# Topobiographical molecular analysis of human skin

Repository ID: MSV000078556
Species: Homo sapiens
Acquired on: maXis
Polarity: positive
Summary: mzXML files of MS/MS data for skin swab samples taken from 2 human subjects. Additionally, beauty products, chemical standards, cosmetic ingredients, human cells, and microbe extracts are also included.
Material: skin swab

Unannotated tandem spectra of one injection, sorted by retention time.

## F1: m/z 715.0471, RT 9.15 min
137.1076 = 0.32
142.0897 = 0.32
157.1199 = 0.78
163.1459 = 0.35
213.1415 = 0.32
227.9915 = 0.31
249.1756 = 0.35
269.8618 = 0.32
316.2242 = 0.34
323.8890 = 0.34
396.2939 = 0.40
399.3195 = 0.53
418.7880 = 0.34
461.9738 = 0.32
474.3411 = 0.34
477.3640 = 0.40
537.3367 = 0.32
621.4158 = 0.41
627.9800 = 0.32
634.5688 = 0.35
640.4477 = 1.00
640.9391 = 0.56
705.5176 = 0.35
706.5372 = 0.53
710.5115 = 0.41
711.8476 = 0.34
712.6116 = 0.37
713.4888 = 0.41

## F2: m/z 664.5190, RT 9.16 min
117.0896 = 0.91
137.1076 = 0.49
166.1253 = 0.53
173.1537 = 0.55
233.1733 = 0.40
241.1999 = 0.42
255.2353 = 0.69
298.7429 = 0.44
382.9201 = 0.45
386.9574 = 0.42
463.3737 = 0.56
487.2947 = 0.42
509.3401 = 0.51
563.3713 = 0.64
611.9312 = 0.53
627.4716 = 0.84
629.4503 = 0.51
652.0662 = 0.45
657.4944 = 0.47
658.4583 = 0.47
659.1285 = 0.40
661.4559 = 0.71
661.8333 = 0.45
662.1725 = 0.42
662.4795 = 1.00
662.5317 = 0.85
662.8356 = 0.80

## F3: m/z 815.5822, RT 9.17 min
115.1102 = 0.08
117.0907 = 0.04
173.1537 = 0.15
214.1508 = 0.04
231.1947 = 0.07
283.2594 = 0.04
301.2176 = 0.04
311.2904 = 0.04
313.1908 = 0.04
359.2619 = 0.04
387.2697 = 0.04
388.2751 = 0.03
429.2866 = 0.05
445.3178 = 0.04
795.5417 = 0.04
811.6174 = 0.04
812.0925 = 1.00
812.5964 = 0.82
813.0934 = 0.60
813.5955 = 0.29
813.9069 = 0.04
815.5776 = 0.33

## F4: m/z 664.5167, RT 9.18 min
108.0856 = 0.03
115.1116 = 0.07
117.0907 = 0.09
173.1532 = 0.09
231.1996 = 0.10
233.1706 = 0.04
284.8729 = 0.03
300.2250 = 0.03
322.7019 = 0.03
342.9091 = 0.03
365.7841 = 0.03
371.2380 = 0.04
405.3179 = 0.05
505.3352 = 0.03
595.3673 = 0.03
625.9186 = 0.04
655.9852 = 0.09
656.5000 = 0.12
656.9861 = 0.03
657.0203 = 0.04
658.4700 = 0.05
658.8460 = 0.03
659.1472 = 0.03
661.4614 = 0.03
662.4951 = 0.09
664.5091 = 1.00

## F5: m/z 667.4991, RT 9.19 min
117.0915 = 0.08
155.9489 = 0.04
173.1524 = 0.10
175.1299 = 0.04
241.1940 = 0.04
243.1739 = 0.04
252.9003 = 0.04
256.1563 = 0.04
269.7147 = 0.07
327.7649 = 0.04
347.2800 = 0.05
371.2380 = 0.08
380.2675 = 0.05
391.7158 = 0.05
432.9379 = 0.04
655.9949 = 0.12
656.3987 = 0.04
656.5013 = 0.18
656.9957 = 0.16
658.8205 = 0.06
663.4674 = 0.05
664.5077 = 0.76
664.8141 = 0.05
665.0113 = 1.00
665.3533 = 0.07
665.4302 = 0.06
665.5085 = 0.63
665.8166 = 0.07

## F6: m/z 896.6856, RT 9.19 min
115.0704 = 0.19
115.1126 = 0.13
173.1187 = 0.09
173.1511 = 0.46
175.1319 = 0.14
182.1216 = 0.10
233.1695 = 0.22
258.0467 = 0.09
269.2382 = 0.10
283.1708 = 0.09
289.2281 = 0.09
301.2283 = 0.09
311.2915 = 0.12
429.2918 = 0.10
492.7809 = 0.09
640.9427 = 0.09
670.9652 = 0.11
798.0520 = 0.12
812.0785 = 0.19
812.5934 = 0.37
814.5779 = 0.19
815.6036 = 0.12
816.1007 = 0.09
852.7941 = 0.10
881.8347 = 0.10
894.0983 = 0.16
894.6252 = 0.11
896.6782 = 1.00

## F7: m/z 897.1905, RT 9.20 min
99.0781 = 0.12
115.1113 = 0.19
117.0903 = 0.16
145.1179 = 0.07
173.1513 = 0.22
177.1127 = 0.08
214.1501 = 0.08
231.1929 = 0.10
232.1983 = 0.11
233.1790 = 0.12
262.2124 = 0.07
283.2575 = 0.07
309.2454 = 0.07
311.2906 = 0.10
383.2942 = 0.07
429.2794 = 0.08
430.3692 = 0.07
565.1746 = 0.07
617.4477 = 0.07
812.5964 = 0.08
813.0969 = 0.11
814.5570 = 0.18
815.0646 = 0.17
816.0021 = 0.07
893.5510 = 0.10
894.6749 = 0.07
895.6605 = 0.17
897.1812 = 1.00

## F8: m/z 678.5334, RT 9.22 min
133.0815 = 0.07
173.1516 = 0.12
175.1312 = 0.07
233.1736 = 0.06
252.1662 = 0.09
255.2270 = 0.07
270.7020 = 0.07
311.2871 = 0.07
337.1002 = 0.24
338.1046 = 0.13
339.1181 = 0.07
357.9033 = 0.07
365.1354 = 0.49
366.1337 = 0.20
367.1396 = 0.11
378.2392 = 0.08
401.2092 = 0.07
495.2518 = 0.07
512.7206 = 0.06
639.3059 = 0.06
640.9387 = 0.07
657.4954 = 0.07
660.4963 = 0.07
670.7967 = 0.07
674.9755 = 0.14
675.4727 = 0.17
675.9798 = 0.07
678.5261 = 1.00

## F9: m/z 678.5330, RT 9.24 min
115.1110 = 0.04
173.1507 = 0.11
193.0204 = 0.05
231.2270 = 0.04
262.7147 = 0.05
269.7181 = 0.04
293.8860 = 0.04
337.1029 = 0.18
338.1000 = 0.04
339.1314 = 0.04
342.7694 = 0.04
349.2486 = 0.04
365.1345 = 0.45
365.2863 = 0.04
367.1416 = 0.07
425.2780 = 0.04
475.7884 = 0.04
666.9659 = 0.04
670.0165 = 0.04
670.1110 = 0.04
670.5126 = 0.04
674.9741 = 0.16
675.4778 = 0.20
675.9753 = 0.21
676.4893 = 0.06
676.9745 = 0.11
678.5239 = 1.00

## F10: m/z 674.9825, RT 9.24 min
115.1131 = 0.13
120.9656 = 0.12
157.1173 = 0.14
173.1528 = 0.22
233.1680 = 0.16
315.1714 = 0.15
315.7258 = 0.14
337.1016 = 0.31
365.1378 = 0.28
415.8110 = 0.15
436.0671 = 0.14
566.2428 = 0.14
628.4235 = 0.13
637.3363 = 0.13
667.4639 = 0.18
670.0193 = 0.20
670.4916 = 0.18
670.9746 = 0.21
671.1613 = 0.17
671.2413 = 0.16
671.4756 = 0.33
671.9565 = 0.17
672.4995 = 0.24
672.5681 = 0.14
672.9938 = 0.17
674.9778 = 1.00

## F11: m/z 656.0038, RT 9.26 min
115.1114 = 0.12
117.0893 = 0.15
173.1534 = 0.45
174.1537 = 0.06
175.1333 = 0.05
214.1535 = 0.07
231.1936 = 0.22
232.1972 = 0.06
233.1722 = 0.07
241.1988 = 0.05
243.1756 = 0.06
269.7176 = 0.34
272.1966 = 0.10
289.2359 = 0.13
291.2201 = 0.07
298.7392 = 0.15
301.2155 = 0.09
301.7179 = 0.05
309.2266 = 0.07
327.7584 = 0.16
328.2597 = 0.07
336.7630 = 0.05
347.2762 = 0.05
356.7824 = 0.08
405.3213 = 0.07
443.8462 = 0.06
472.8745 = 0.06
655.9966 = 1.00

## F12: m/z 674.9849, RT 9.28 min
115.1094 = 0.21
117.0883 = 0.07
173.1525 = 0.13
175.1310 = 0.06
231.1943 = 0.05
255.2283 = 0.05
337.1059 = 0.06
365.1374 = 0.09
503.2936 = 0.05
512.3375 = 0.05
655.9977 = 0.06
666.4601 = 0.07
669.4830 = 0.04
669.9929 = 0.05
670.0296 = 0.08
670.4708 = 0.05
670.5115 = 0.07
670.9646 = 0.19
671.0247 = 0.06
671.4677 = 0.24
671.9688 = 0.09
672.4578 = 0.10
672.5059 = 0.09
674.9755 = 1.00

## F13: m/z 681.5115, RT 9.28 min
115.0719 = 0.04
115.1115 = 0.04
117.0887 = 0.05
173.1525 = 0.08
231.1953 = 0.05
255.2298 = 0.03
337.1009 = 0.05
365.1357 = 0.11
656.4979 = 0.04
670.0070 = 0.08
670.5168 = 0.04
671.5041 = 0.03
677.4469 = 0.03
677.9548 = 0.07
678.4595 = 0.07
678.5257 = 1.00
679.0272 = 0.83
679.5266 = 0.46
681.5019 = 0.52

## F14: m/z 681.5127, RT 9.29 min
117.0908 = 0.04
173.1525 = 0.04
231.1943 = 0.04
255.2318 = 0.04
365.1375 = 0.11
366.1385 = 0.05
656.4898 = 0.04
670.0145 = 0.05
671.0000 = 0.04
677.4479 = 0.03
677.9571 = 0.10
678.4523 = 0.09
678.5253 = 1.00
678.9462 = 0.04
679.0280 = 0.91
679.5274 = 0.39
681.5043 = 0.62

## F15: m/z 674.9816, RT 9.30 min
115.1126 = 0.07
117.0888 = 0.11
173.1514 = 0.07
175.1362 = 0.05
231.2028 = 0.07
233.1696 = 0.06
255.2323 = 0.04
289.2393 = 0.05
337.1021 = 0.06
339.1558 = 0.04
348.2793 = 0.06
365.1334 = 0.13
445.2543 = 0.04
656.0030 = 0.08
666.9814 = 0.05
667.4557 = 0.05
667.9630 = 0.05
670.0102 = 0.06
670.4692 = 0.05
670.5117 = 0.10
670.9728 = 0.23
671.4703 = 0.34
671.9722 = 0.13
673.1124 = 0.04
674.9731 = 1.00

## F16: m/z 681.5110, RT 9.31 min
115.1093 = 0.05
117.0919 = 0.05
173.1516 = 0.08
231.1895 = 0.05
255.2338 = 0.05
283.2639 = 0.04
337.1044 = 0.09
365.1332 = 0.08
655.9864 = 0.03
670.0146 = 0.08
677.4503 = 0.07
677.9523 = 0.15
678.4543 = 0.09
678.5250 = 1.00
678.8279 = 0.03
678.9491 = 0.03
679.0272 = 0.98
679.4591 = 0.04
679.5267 = 0.52
681.5040 = 0.52

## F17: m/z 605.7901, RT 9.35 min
117.0884 = 0.31
173.1532 = 0.78
174.1551 = 0.29
175.1326 = 0.28
231.1934 = 0.39
233.1743 = 0.39
243.1708 = 0.22
269.7233 = 0.30
272.6975 = 0.25
301.2231 = 0.32
327.7533 = 0.30
331.2093 = 0.24
598.1206 = 0.77
598.4578 = 0.36
598.7906 = 0.26
599.1142 = 0.26
599.7711 = 1.00
600.1033 = 0.82
600.4313 = 0.64
600.7765 = 0.35
601.1138 = 0.21
601.4263 = 0.29
601.7806 = 0.26
602.0896 = 0.21
602.4360 = 0.28
603.7925 = 0.88
604.1262 = 0.76

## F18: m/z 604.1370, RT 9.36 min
115.1105 = 0.29
117.0894 = 0.52
173.1521 = 0.41
174.1573 = 0.16
175.1350 = 0.23
214.1474 = 0.29
231.1948 = 0.33
232.1907 = 0.15
233.1731 = 0.25
243.1742 = 0.23
269.7158 = 0.16
270.7117 = 0.14
272.1944 = 0.14
298.7392 = 0.17
299.2425 = 0.20
365.1397 = 0.17
386.3205 = 0.14
405.3314 = 0.21
598.1158 = 0.65
598.4540 = 0.65
598.7827 = 0.39
599.1268 = 0.19
599.7766 = 0.71
600.1089 = 1.00
600.4409 = 0.30
600.7820 = 0.21
601.4288 = 0.20
604.1283 = 0.99

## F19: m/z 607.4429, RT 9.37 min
115.1111 = 0.23
116.1156 = 0.10
173.1519 = 0.25
214.1546 = 0.12
233.1715 = 0.09
298.7369 = 0.10
301.2179 = 0.09
327.7645 = 0.10
330.2373 = 0.11
359.2546 = 0.14
429.2869 = 0.11
598.1179 = 0.18
598.4493 = 0.09
598.7890 = 0.25
599.1152 = 0.12
599.7688 = 0.25
600.1022 = 0.45
600.4404 = 0.30
600.7730 = 0.15
601.4203 = 0.16
602.0886 = 0.10
603.4116 = 0.09
603.7932 = 0.10
604.1349 = 0.14
604.4645 = 0.13
604.7886 = 0.09
605.4471 = 0.92
605.7823 = 1.00

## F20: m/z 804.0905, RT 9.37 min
115.1106 = 0.67
117.0894 = 0.42
173.1533 = 1.00
175.1311 = 0.19
231.1958 = 0.48
232.2018 = 0.15
233.1755 = 0.25
251.1946 = 0.13
269.7142 = 0.16
289.2332 = 0.20
291.2162 = 0.28
298.7392 = 0.26
299.2340 = 0.15
327.7645 = 0.12
328.2537 = 0.15
349.2525 = 0.17
356.7719 = 0.16
357.2807 = 0.17
385.7998 = 0.13
414.8255 = 0.13
444.3440 = 0.13
463.3572 = 0.12
501.8896 = 0.13
561.4278 = 0.13
801.1033 = 0.68
801.6075 = 0.83
802.1101 = 0.62
804.0862 = 0.59

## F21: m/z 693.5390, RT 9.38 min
115.1110 = 0.04
117.0907 = 0.05
118.0943 = 0.03
146.1231 = 0.03
173.1531 = 0.04
175.1316 = 0.05
189.0689 = 0.03
190.8987 = 0.05
255.2323 = 0.04
310.3125 = 0.05
561.3524 = 0.03
574.0808 = 0.03
669.4629 = 0.04
685.0154 = 0.04
685.5212 = 0.04
686.0245 = 0.09
687.2424 = 0.04
687.4835 = 0.03
690.8150 = 0.04
691.0407 = 0.03
691.5200 = 0.06
693.5292 = 1.00

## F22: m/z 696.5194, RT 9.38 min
115.1119 = 0.10
117.0908 = 0.10
133.0846 = 0.07
141.0891 = 0.05
145.1179 = 0.06
165.0765 = 0.05
173.1523 = 0.21
208.2157 = 0.05
291.2201 = 0.05
301.2148 = 0.06
311.2885 = 0.07
313.1910 = 0.09
327.7649 = 0.06
330.7448 = 0.05
446.3150 = 0.06
647.0756 = 0.05
676.6812 = 0.07
685.0214 = 0.07
685.5159 = 0.06
686.0184 = 0.06
686.5188 = 0.09
687.9995 = 0.07
692.5134 = 0.07
693.5298 = 1.00
694.0323 = 0.75
694.1520 = 0.06
694.5316 = 0.55
694.8698 = 0.09

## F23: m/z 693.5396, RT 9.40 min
101.0932 = 0.02
115.1112 = 0.04
117.0909 = 0.04
157.1217 = 0.02
173.1532 = 0.09
175.1320 = 0.06
231.1926 = 0.04
232.1975 = 0.02
233.1736 = 0.04
283.2610 = 0.02
310.3050 = 0.03
327.7623 = 0.02
349.2595 = 0.03
365.1494 = 0.02
371.2386 = 0.02
406.9475 = 0.02
443.8458 = 0.02
543.3999 = 0.02
685.0161 = 0.09
685.5223 = 0.06
686.0222 = 0.02
687.4921 = 0.04
687.9954 = 0.03
689.4853 = 0.02
690.5150 = 0.02
690.7297 = 0.02
693.5301 = 1.00

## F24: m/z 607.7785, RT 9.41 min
107.9657 = 0.06
115.1112 = 0.10
173.1533 = 0.14
231.1938 = 0.07
233.1684 = 0.16
243.1747 = 0.15
272.6982 = 0.07
291.2165 = 0.07
301.2125 = 0.15
405.3224 = 0.06
447.2967 = 0.06
598.4470 = 0.07
598.7872 = 0.12
599.1172 = 0.07
599.7725 = 0.31
600.1072 = 0.39
600.4404 = 0.16
600.7704 = 0.11
601.4122 = 0.15
601.7563 = 0.12
602.1026 = 0.13
603.4047 = 0.09
604.1300 = 0.10
604.4653 = 0.13
605.4473 = 0.77
605.7810 = 1.00
606.1160 = 0.65
607.7696 = 0.41

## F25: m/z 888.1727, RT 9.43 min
115.0717 = 0.09
115.1108 = 0.26
117.0883 = 0.23
131.0852 = 0.09
133.0822 = 0.09
173.1525 = 0.57
175.1343 = 0.16
231.1938 = 0.31
233.1740 = 0.18
234.1741 = 0.09
270.2275 = 0.08
277.0616 = 0.08
289.2363 = 0.16
291.2148 = 0.09
298.7318 = 0.08
301.2042 = 0.08
311.2200 = 0.09
324.7696 = 0.08
327.7690 = 0.08
359.2581 = 0.09
414.8302 = 0.12
424.3188 = 0.08
809.6229 = 0.21
810.1163 = 0.13
810.6129 = 0.09
812.0976 = 0.14
885.4807 = 0.08
888.1682 = 1.00

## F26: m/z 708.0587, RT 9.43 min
101.0962 = 0.14
115.1123 = 0.12
144.0945 = 0.14
175.1283 = 0.12
227.2059 = 0.20
272.1723 = 0.12
283.2637 = 0.34
284.2691 = 0.13
312.7476 = 0.12
365.1331 = 1.00
366.1362 = 0.36
369.7865 = 0.18
396.2263 = 0.14
397.1807 = 0.13
425.2039 = 0.12
695.8076 = 0.12
699.0275 = 0.12
699.5480 = 0.13
700.5934 = 0.13
703.9862 = 0.19
704.2714 = 0.14
704.5046 = 0.19
704.5763 = 0.13
704.9902 = 0.22
705.4635 = 0.25
705.5224 = 0.17
705.7812 = 0.14
706.4783 = 0.12

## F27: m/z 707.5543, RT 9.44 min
115.1114 = 0.06
173.1554 = 0.05
231.1957 = 0.04
264.1796 = 0.05
281.2503 = 0.05
283.2598 = 0.18
284.2592 = 0.06
284.7253 = 0.05
292.2930 = 0.05
331.2003 = 0.05
365.1375 = 0.48
366.1389 = 0.09
381.9132 = 0.04
399.8002 = 0.05
502.8593 = 0.05
522.8765 = 0.04
525.3480 = 0.05
546.7839 = 0.04
601.4225 = 0.05
669.4882 = 0.04
679.4378 = 0.05
695.4932 = 0.04
700.0306 = 0.04
703.9875 = 0.13
704.4957 = 0.22
705.0020 = 0.25
705.4941 = 0.07
707.5444 = 1.00

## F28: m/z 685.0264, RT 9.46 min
115.1117 = 0.56
117.0893 = 0.30
173.1518 = 1.00
174.1551 = 0.21
175.1322 = 0.77
231.1956 = 0.64
232.1965 = 0.35
233.1760 = 0.42
241.1942 = 0.19
243.1769 = 0.25
251.1886 = 0.27
269.7181 = 0.44
272.7007 = 0.19
289.2332 = 0.36
298.7392 = 0.32
299.2378 = 0.22
301.2223 = 0.20
327.7580 = 0.38
328.2621 = 0.27
328.7556 = 0.21
347.2791 = 0.23
356.7776 = 0.52
357.2752 = 0.27
359.2586 = 0.21
385.8037 = 0.20
414.8288 = 0.20
429.2744 = 0.19
683.5108 = 0.29

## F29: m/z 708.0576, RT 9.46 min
115.1099 = 0.27
117.0890 = 0.46
173.1524 = 0.46
203.1743 = 0.11
255.2280 = 0.12
281.2416 = 0.13
283.2606 = 0.15
289.2336 = 0.12
365.1342 = 1.00
366.1357 = 0.27
380.2326 = 0.11
677.4542 = 0.12
685.0185 = 0.20
692.5023 = 0.13
695.9648 = 0.11
699.0449 = 0.14
699.5353 = 0.23
700.0123 = 0.26
700.2724 = 0.11
703.9887 = 0.28
704.4958 = 0.52
704.9987 = 0.28
705.1434 = 0.14
705.5012 = 0.21
705.6254 = 0.11
705.9992 = 0.11
706.3607 = 0.14
706.4731 = 0.34

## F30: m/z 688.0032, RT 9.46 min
115.1095 = 0.31
116.1148 = 0.06
117.0900 = 0.12
159.1330 = 0.09
173.1513 = 0.67
175.1296 = 0.07
231.1933 = 0.33
232.1926 = 0.07
233.1742 = 0.19
250.1988 = 0.10
269.7173 = 0.19
270.2161 = 0.09
272.1947 = 0.11
272.6964 = 0.06
289.2373 = 0.19
291.2153 = 0.08
298.7388 = 0.24
299.2364 = 0.08
301.2154 = 0.21
327.7601 = 0.19
356.7786 = 0.15
388.2751 = 0.07
405.3210 = 0.07
429.2768 = 0.08
685.0156 = 1.00
685.5173 = 0.94
686.0164 = 0.65
687.9963 = 0.26

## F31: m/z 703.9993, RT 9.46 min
115.1104 = 0.12
117.0919 = 0.06
173.1516 = 0.22
233.1720 = 0.10
306.2038 = 0.05
365.1355 = 0.21
366.1401 = 0.08
443.2686 = 0.05
447.2962 = 0.05
495.7644 = 0.06
503.2962 = 0.06
516.9106 = 0.05
646.4075 = 0.05
669.4725 = 0.07
691.0120 = 0.05
695.4861 = 0.08
696.1379 = 0.06
696.4718 = 0.06
699.0253 = 0.08
699.4927 = 0.10
699.5406 = 0.06
699.6855 = 0.05
699.9933 = 0.20
700.4938 = 0.17
700.9938 = 0.06
701.0698 = 0.08
701.4999 = 0.06
703.9960 = 1.00

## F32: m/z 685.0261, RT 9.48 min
115.1094 = 0.33
117.0889 = 0.29
173.1517 = 1.00
174.1566 = 0.16
175.1294 = 0.22
231.1933 = 0.58
232.2010 = 0.10
233.1711 = 0.32
269.7166 = 0.41
270.2194 = 0.11
272.1928 = 0.14
289.2365 = 0.27
291.2147 = 0.10
298.7401 = 0.25
301.2159 = 0.09
327.7590 = 0.37
328.2570 = 0.18
330.2311 = 0.09
336.7621 = 0.15
347.2750 = 0.09
356.7795 = 0.23
357.2858 = 0.14
359.7622 = 0.09
385.7979 = 0.12
405.3204 = 0.15
414.8220 = 0.15
681.5022 = 0.10
683.4924 = 0.10

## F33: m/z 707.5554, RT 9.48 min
115.1115 = 0.04
117.0887 = 0.04
173.1514 = 0.06
231.1940 = 0.03
233.1752 = 0.03
269.7238 = 0.02
280.1871 = 0.02
289.2392 = 0.02
365.1346 = 0.11
366.1380 = 0.04
396.2769 = 0.02
463.3538 = 0.02
596.4094 = 0.02
664.4418 = 0.03
675.4464 = 0.02
684.9998 = 0.02
695.9874 = 0.02
699.0243 = 0.05
699.5302 = 0.04
701.0212 = 0.02
703.9885 = 0.10
704.4930 = 0.20
704.9966 = 0.14
705.3519 = 0.02
705.4938 = 0.07
705.9911 = 0.04
707.5457 = 1.00

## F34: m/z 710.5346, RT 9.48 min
115.1096 = 0.05
117.0905 = 0.06
173.1499 = 0.05
365.1349 = 0.09
366.1354 = 0.05
699.5225 = 0.04
706.9832 = 0.04
707.4752 = 0.07
707.5431 = 1.00
707.9849 = 0.06
708.0463 = 0.64
708.5436 = 0.41
710.5247 = 0.19

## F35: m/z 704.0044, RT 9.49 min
115.1107 = 0.50
117.0912 = 0.42
173.1501 = 0.54
175.1343 = 0.16
177.0856 = 0.12
231.1976 = 0.25
233.1702 = 0.18
365.1330 = 0.77
366.1342 = 0.15
429.8236 = 0.13
445.2560 = 0.14
695.4684 = 0.20
695.9780 = 0.32
696.9761 = 0.15
699.4796 = 0.14
699.8365 = 0.16
699.9871 = 1.00
700.4949 = 0.67
700.8602 = 0.28
701.5363 = 0.37
701.7457 = 0.19
702.1803 = 0.25

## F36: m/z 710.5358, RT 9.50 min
115.1100 = 0.06
117.0875 = 0.05
173.1525 = 0.10
231.1924 = 0.07
365.1335 = 0.07
366.1397 = 0.06
567.4579 = 0.03
699.0344 = 0.04
699.5397 = 0.04
706.4638 = 0.04
706.9692 = 0.09
707.4756 = 0.10
707.5437 = 1.00
707.8815 = 0.03
708.0457 = 0.89
708.4775 = 0.05
708.5482 = 0.46

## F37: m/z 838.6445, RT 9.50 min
108.0833 = 0.38
115.1084 = 0.90
117.0883 = 0.75
118.0940 = 0.61
159.1327 = 0.38
173.1524 = 0.64
217.1859 = 0.33
231.1963 = 1.00
232.2011 = 0.36
241.0420 = 0.34
269.8742 = 0.36
289.2456 = 0.46
311.2244 = 0.36
329.7069 = 0.39
408.8139 = 0.34
444.8324 = 0.38
496.3347 = 0.41
597.4783 = 0.34
659.4777 = 0.52
698.4947 = 0.36
699.5137 = 0.44
699.9976 = 0.44
741.4926 = 0.39
754.0513 = 0.39
835.9447 = 0.61
836.2933 = 0.87
836.6227 = 0.66
836.9009 = 0.38

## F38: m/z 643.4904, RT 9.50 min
115.1127 = 0.10
173.1506 = 0.11
175.1280 = 0.17
225.0704 = 0.09
264.2114 = 0.12
299.2607 = 0.11
301.2190 = 0.11
336.7682 = 0.11
347.2721 = 0.10
350.9255 = 0.10
380.3055 = 0.11
385.7920 = 0.12
387.2695 = 0.11
400.2964 = 0.11
429.2784 = 0.10
472.8559 = 0.09
542.3705 = 0.10
598.0179 = 0.09
606.9727 = 0.09
614.4556 = 0.09
637.1461 = 0.13
637.4938 = 0.11
637.9422 = 0.13
638.4803 = 0.10
638.8615 = 0.11
641.4826 = 0.17
643.4845 = 1.00

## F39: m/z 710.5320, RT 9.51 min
115.1112 = 0.04
173.1537 = 0.03
365.1346 = 0.07
699.5347 = 0.04
706.4713 = 0.05
706.9673 = 0.11
707.4787 = 0.09
707.5460 = 1.00
707.9684 = 0.04
708.0482 = 1.00
708.5480 = 0.42
710.5251 = 0.36

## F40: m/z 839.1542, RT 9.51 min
115.1097 = 1.00
117.0901 = 0.73
159.1368 = 0.50
173.1555 = 0.57
175.1348 = 0.40
185.1391 = 0.33
214.1517 = 0.28
227.2085 = 0.44
231.1958 = 0.46
233.1743 = 0.41
271.2319 = 0.28
283.7231 = 0.28
349.2634 = 0.32
361.2317 = 0.32
438.7822 = 0.28
636.9898 = 0.27
640.9349 = 0.27
696.0256 = 0.29
698.4741 = 0.71
698.9890 = 0.62
699.4995 = 0.65
783.2379 = 0.37
835.0115 = 0.27
836.2953 = 0.40
836.6411 = 0.38
836.9623 = 0.48
837.4089 = 0.30
837.6461 = 0.40

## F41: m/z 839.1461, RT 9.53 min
115.1113 = 0.07
117.0906 = 0.07
141.1125 = 0.04
173.0820 = 0.05
173.1534 = 0.24
175.1294 = 0.11
231.1931 = 0.07
239.1816 = 0.04
269.7160 = 0.04
347.2725 = 0.05
365.1365 = 0.05
380.3022 = 0.05
429.2927 = 0.05
447.7100 = 0.04
481.2635 = 0.05
517.7288 = 0.04
698.4735 = 0.05
830.1307 = 0.04
831.1813 = 0.04
833.5867 = 0.06
836.2848 = 0.05
836.3404 = 0.04
836.6136 = 0.06
836.9559 = 0.05
837.2911 = 0.11
837.6160 = 0.12
839.1353 = 1.00

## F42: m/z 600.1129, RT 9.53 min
115.1134 = 0.15
117.0883 = 0.27
173.1518 = 0.61
175.1314 = 0.12
227.1994 = 0.23
231.1904 = 0.14
233.1718 = 0.22
234.1777 = 0.17
241.1967 = 0.31
269.7174 = 0.39
270.2175 = 0.15
283.2309 = 0.12
291.2242 = 0.21
298.7379 = 0.53
327.7589 = 0.18
342.2590 = 0.12
347.2784 = 0.16
348.2655 = 0.13
349.2520 = 0.12
356.7768 = 0.14
361.9384 = 0.12
388.2752 = 0.13
414.8223 = 0.17
463.3611 = 0.12
502.3780 = 0.19
598.1205 = 1.00
598.4495 = 0.74
600.1121 = 0.31

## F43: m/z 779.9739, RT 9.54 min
108.0876 = 0.07
191.1794 = 0.07
281.9475 = 0.06
356.9291 = 0.07
393.7921 = 0.07
427.3094 = 0.06
516.3410 = 0.06
659.7850 = 0.07
690.7661 = 0.07
694.5125 = 0.09
696.0099 = 0.32
696.5037 = 0.15
697.0085 = 0.15
697.5117 = 0.13
698.4864 = 1.00
698.7656 = 0.06
698.9850 = 0.75
699.4883 = 0.29
699.6567 = 0.07
699.9893 = 0.14
700.4647 = 0.06
773.2318 = 0.07
775.5650 = 0.08
776.5485 = 0.08
776.6266 = 0.09
777.0682 = 0.09
777.5408 = 0.08
778.4115 = 0.07

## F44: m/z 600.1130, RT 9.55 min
115.1118 = 0.15
117.0877 = 0.22
159.1393 = 0.11
173.1518 = 0.42
175.1311 = 0.18
231.1939 = 0.18
232.1821 = 0.14
233.1745 = 0.39
235.1836 = 0.09
241.1962 = 0.16
270.2218 = 0.15
272.2049 = 0.15
298.7405 = 0.28
327.7591 = 0.30
347.2794 = 0.12
349.2548 = 0.11
356.7793 = 0.12
385.8041 = 0.10
400.2927 = 0.11
414.8257 = 0.10
417.9932 = 0.10
423.3494 = 0.09
434.7969 = 0.11
444.3464 = 0.14
476.6945 = 0.09
592.4402 = 0.15
598.1172 = 1.00
598.4553 = 0.79

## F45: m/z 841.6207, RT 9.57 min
99.0772 = 0.05
115.1114 = 0.11
116.0783 = 0.05
117.0883 = 0.07
173.1516 = 0.18
174.1540 = 0.07
175.1319 = 0.06
185.1334 = 0.03
231.1950 = 0.11
233.1697 = 0.09
243.1860 = 0.03
289.2365 = 0.04
291.2114 = 0.04
311.2221 = 0.04
327.7554 = 0.05
387.2645 = 0.04
429.2883 = 0.04
830.6373 = 0.03
832.5928 = 0.04
838.4830 = 0.03
838.6373 = 0.84
838.8525 = 0.04
839.0092 = 0.04
839.0469 = 0.04
839.1367 = 1.00
839.2963 = 0.03
839.6381 = 0.63
841.6136 = 0.58

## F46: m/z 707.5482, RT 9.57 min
101.0601 = 0.02
115.1100 = 0.05
164.1527 = 0.02
173.1523 = 0.11
233.1738 = 0.04
251.1594 = 0.03
281.2435 = 0.06
291.2195 = 0.03
318.0186 = 0.02
362.2522 = 0.03
365.1318 = 0.17
366.1389 = 0.06
367.1451 = 0.04
369.7910 = 0.02
385.2887 = 0.02
435.2820 = 0.02
699.0255 = 0.03
699.5361 = 0.04
699.8246 = 0.03
703.9919 = 0.08
704.4952 = 0.21
704.6036 = 0.04
704.9926 = 0.12
705.1803 = 0.02
705.4888 = 0.10
705.6097 = 0.05
706.0016 = 0.04
707.5430 = 1.00

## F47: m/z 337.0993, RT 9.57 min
203.0551 = 0.05
209.0826 = 0.05
215.0932 = 0.05
257.1020 = 0.05
319.2714 = 0.05
335.1847 = 0.05
337.1025 = 1.00

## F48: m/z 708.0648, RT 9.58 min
115.1092 = 0.26
117.0917 = 0.25
173.1515 = 0.25
174.1529 = 0.10
219.2124 = 0.10
231.1962 = 0.18
282.2630 = 0.14
365.1337 = 1.00
366.1365 = 0.50
551.3303 = 0.12
613.1606 = 0.12
678.1989 = 0.11
695.9694 = 0.11
696.4730 = 0.12
699.0252 = 0.13
699.5267 = 0.14
699.7441 = 0.11
703.9834 = 0.34
704.4958 = 0.56
704.6052 = 0.11
704.6791 = 0.11
704.9966 = 0.28
705.0939 = 0.11
705.2999 = 0.11
705.5016 = 0.26
705.6162 = 0.17
705.9988 = 0.17
706.4723 = 0.56

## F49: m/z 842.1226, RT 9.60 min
115.1104 = 0.17
117.0895 = 0.09
173.1521 = 0.17
174.1557 = 0.04
231.1942 = 0.11
233.1734 = 0.06
241.1968 = 0.04
830.1171 = 0.04
830.6298 = 0.06
831.1279 = 0.04
833.1032 = 0.03
837.9279 = 0.05
838.6345 = 0.97
838.9526 = 0.04
839.1368 = 1.00
839.6384 = 0.72
839.9376 = 0.04
840.1411 = 0.29
842.1157 = 0.39

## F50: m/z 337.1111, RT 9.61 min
124.0860 = 0.96
264.0729 = 1.00
319.2789 = 0.96
319.8831 = 0.91
335.2068 = 0.91

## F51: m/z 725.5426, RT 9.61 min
115.1077 = 0.07
117.0902 = 0.08
173.1536 = 0.08
174.1548 = 0.07
177.1090 = 0.05
185.1350 = 0.05
186.1223 = 0.05
371.2363 = 0.06
401.2803 = 0.06
525.3615 = 0.05
680.4628 = 0.05
714.0428 = 0.17
714.5405 = 0.09
716.2088 = 0.05
717.0231 = 0.05
717.5103 = 0.05
721.8492 = 0.05
722.1951 = 0.07
722.3165 = 0.06
722.5511 = 1.00
722.8664 = 0.07
722.9500 = 0.07
723.0521 = 0.91
723.5591 = 0.35
